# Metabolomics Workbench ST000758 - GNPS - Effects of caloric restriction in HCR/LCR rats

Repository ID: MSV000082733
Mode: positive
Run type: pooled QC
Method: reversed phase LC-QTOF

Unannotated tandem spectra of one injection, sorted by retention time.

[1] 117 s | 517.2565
mz=86.0966 int=5
mz=104.1083 int=13
mz=119.0862 int=15
mz=161.0194 int=8
mz=179.0308 int=5
mz=184.0707 int=14
mz=327.2910 int=9
mz=328.2913 int=13
mz=414.2670 int=18
mz=457.2932 int=16
mz=458.2919 int=100
mz=458.3165 int=7
mz=510.3528 int=4
mz=517.2561 int=60

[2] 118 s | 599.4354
mz=184.0715 int=9
mz=219.1673 int=5
mz=319.1943 int=100
mz=337.2028 int=25
mz=470.2238 int=9
mz=512.3522 int=13
mz=512.3743 int=5
mz=526.2845 int=9
mz=529.3275 int=14
mz=581.3867 int=5
mz=599.4354 int=81

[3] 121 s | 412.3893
mz=59.0636 int=38
mz=59.0712 int=5
mz=88.1150 int=8
mz=100.1132 int=5
mz=149.0224 int=10
mz=376.1761 int=10
mz=395.3321 int=5
mz=412.3891 int=100

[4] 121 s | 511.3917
mz=86.0977 int=5
mz=104.1081 int=24
mz=105.1107 int=7
mz=125.0001 int=7
mz=184.0733 int=100
mz=185.0762 int=30
mz=328.2920 int=7
mz=493.3468 int=54
mz=509.7192 int=5

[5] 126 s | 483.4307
mz=89.0608 int=18
mz=133.0855 int=28
mz=134.0886 int=10
mz=177.1122 int=13
mz=178.1143 int=7
mz=283.1751 int=100
mz=284.1788 int=93
mz=466.3807 int=52

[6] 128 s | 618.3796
mz=88.1132 int=30
mz=531.2730 int=3
mz=618.3779 int=100

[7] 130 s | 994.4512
mz=377.0904 int=20
mz=433.1515 int=50
mz=489.2149 int=100
mz=506.2423 int=30
mz=865.3024 int=13
mz=921.3584 int=7
mz=977.4269 int=10
mz=994.4474 int=44

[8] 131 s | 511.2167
mz=184.0734 int=17
mz=185.0760 int=6
mz=455.1345 int=100
mz=473.1449 int=6
mz=493.3475 int=5

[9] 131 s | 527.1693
mz=184.0744 int=23
mz=185.0774 int=11
mz=186.0784 int=11
mz=223.0554 int=7
mz=327.2048 int=7
mz=328.2072 int=4
mz=398.0618 int=5
mz=454.1277 int=26
mz=471.1144 int=4
mz=510.1847 int=97
mz=527.1726 int=100

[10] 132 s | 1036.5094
mz=397.1996 int=6
mz=531.2726 int=100
mz=548.2986 int=43
mz=1036.5068 int=32

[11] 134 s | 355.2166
mz=295.1944 int=100
mz=313.2040 int=40
mz=331.2156 int=4
mz=355.2202 int=10

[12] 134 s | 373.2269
mz=263.2379 int=5
mz=295.1930 int=100
mz=313.2049 int=46
mz=315.1686 int=7
mz=331.2068 int=7
mz=338.3098 int=8
mz=338.3362 int=4
mz=355.2122 int=29
mz=355.2381 int=6

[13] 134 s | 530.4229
mz=274.2740 int=7
mz=341.3039 int=47
mz=347.3129 int=18
mz=471.3042 int=100

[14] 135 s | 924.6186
mz=195.1225 int=26
mz=377.3245 int=56
mz=394.3513 int=100
mz=531.2744 int=6
mz=546.3485 int=11
mz=548.2921 int=4
mz=924.6157 int=18

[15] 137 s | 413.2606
mz=133.0666 int=6
mz=295.1946 int=100
mz=313.2029 int=51
mz=353.1808 int=5
mz=353.2386 int=17
mz=355.2197 int=18
mz=413.2634 int=91

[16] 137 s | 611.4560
mz=184.0751 int=4
mz=279.2311 int=12
mz=280.2353 int=12
mz=295.1945 int=100
mz=313.2048 int=41
mz=331.2145 int=6
mz=355.2083 int=8
mz=373.2228 int=5
mz=403.3590 int=5
mz=404.3639 int=6
mz=524.3681 int=20
mz=540.4552 int=5
mz=551.4340 int=96
mz=558.4634 int=21
mz=569.4386 int=13
mz=576.4698 int=43
mz=594.4796 int=42
mz=611.4528 int=29

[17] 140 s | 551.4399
mz=59.0652 int=5
mz=119.0866 int=27
mz=120.0886 int=11
mz=133.0656 int=5
mz=184.0722 int=31
mz=235.1477 int=7
mz=237.1624 int=8
mz=238.1702 int=9
mz=280.1254 int=6
mz=295.1928 int=30
mz=309.1326 int=12
mz=313.2040 int=19
mz=414.2032 int=4
mz=497.4295 int=4
mz=522.2693 int=5
mz=533.3738 int=5
mz=533.4629 int=8
mz=534.2893 int=100

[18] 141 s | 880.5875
mz=151.0957 int=5
mz=333.3063 int=8
mz=350.3221 int=17
mz=397.2125 int=5
mz=524.3717 int=43
mz=525.3615 int=5
mz=531.2719 int=75
mz=546.3587 int=12
mz=547.3328 int=5
mz=548.3012 int=20
mz=562.3111 int=9
mz=623.3464 int=19
mz=624.3392 int=13
mz=624.3574 int=13
mz=818.5657 int=25
mz=819.5551 int=19
mz=820.5593 int=100

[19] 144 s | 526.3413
mz=86.0969 int=5
mz=104.1075 int=28
mz=105.1108 int=11
mz=124.9993 int=6
mz=184.0728 int=100
mz=185.0757 int=49
mz=186.0771 int=34
mz=343.3115 int=7
mz=506.3611 int=4
mz=508.3664 int=75
mz=524.6956 int=9

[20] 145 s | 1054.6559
mz=524.3691 int=100

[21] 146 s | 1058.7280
mz=506.3578 int=1
mz=524.3736 int=4
mz=525.3715 int=1
mz=538.3868 int=1
mz=546.3539 int=2
mz=797.0363 int=1
mz=1047.7344 int=10
mz=1048.7448 int=1
mz=1055.3184 int=1
mz=1058.7192 int=100

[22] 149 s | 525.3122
mz=86.0974 int=5
mz=104.1080 int=26
mz=105.1108 int=7
mz=124.9993 int=7
mz=184.0735 int=100
mz=185.0763 int=31
mz=342.3080 int=7
mz=507.3631 int=60
mz=523.6913 int=7

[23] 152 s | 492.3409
mz=86.0987 int=1
mz=124.9998 int=1
mz=163.0157 int=1
mz=181.0224 int=1
mz=251.0450 int=2
mz=297.2704 int=1
mz=307.1086 int=6
mz=325.2147 int=1
mz=363.1709 int=11
mz=372.2267 int=1
mz=419.2332 int=6
mz=433.2722 int=4
mz=457.3674 int=1
mz=475.2965 int=13
mz=475.3850 int=1
mz=490.7547 int=1
mz=492.3426 int=100

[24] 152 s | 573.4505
mz=105.1118 int=3
mz=146.9803 int=4
mz=368.3258 int=3
mz=385.3488 int=6
mz=475.3358 int=3
mz=513.3049 int=17
mz=514.2977 int=35
mz=537.4224 int=7
mz=555.4352 int=15
mz=555.4528 int=9
mz=556.3469 int=3
mz=573.4462 int=100

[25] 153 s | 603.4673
mz=321.2097 int=75
mz=323.2723 int=19
mz=339.2208 int=26
mz=395.1814 int=5
mz=603.4687 int=100

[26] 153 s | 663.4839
mz=321.2075 int=100
mz=322.2168 int=4
mz=339.2184 int=25
mz=339.2433 int=4
mz=381.2305 int=6
mz=381.2514 int=5
mz=603.4646 int=100
mz=617.4899 int=5
mz=663.4904 int=16

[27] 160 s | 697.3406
mz=525.1841 int=7
mz=581.2410 int=31
mz=637.3047 int=100

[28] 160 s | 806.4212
mz=168.1210 int=6
mz=170.1267 int=6
mz=184.0795 int=6
mz=195.1237 int=9
mz=391.3402 int=9
mz=581.2352 int=15
mz=582.2562 int=34
mz=637.2978 int=100
mz=637.3276 int=22
mz=638.3129 int=33
mz=639.3157 int=20
mz=659.2894 int=8
mz=665.7759 int=12
mz=776.2800 int=9
mz=776.7677 int=22
mz=797.8832 int=9
mz=797.9187 int=58
mz=798.4016 int=9
mz=806.4297 int=73

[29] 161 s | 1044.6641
mz=195.1225 int=21
mz=391.3421 int=51
mz=408.3682 int=100
mz=637.3044 int=30
mz=654.3272 int=12
mz=974.9302 int=13
mz=984.5260 int=4
mz=1044.6555 int=15

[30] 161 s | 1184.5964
mz=397.2015 int=5
mz=531.2742 int=100
mz=548.2994 int=11
mz=637.3046 int=7
mz=1184.5995 int=40
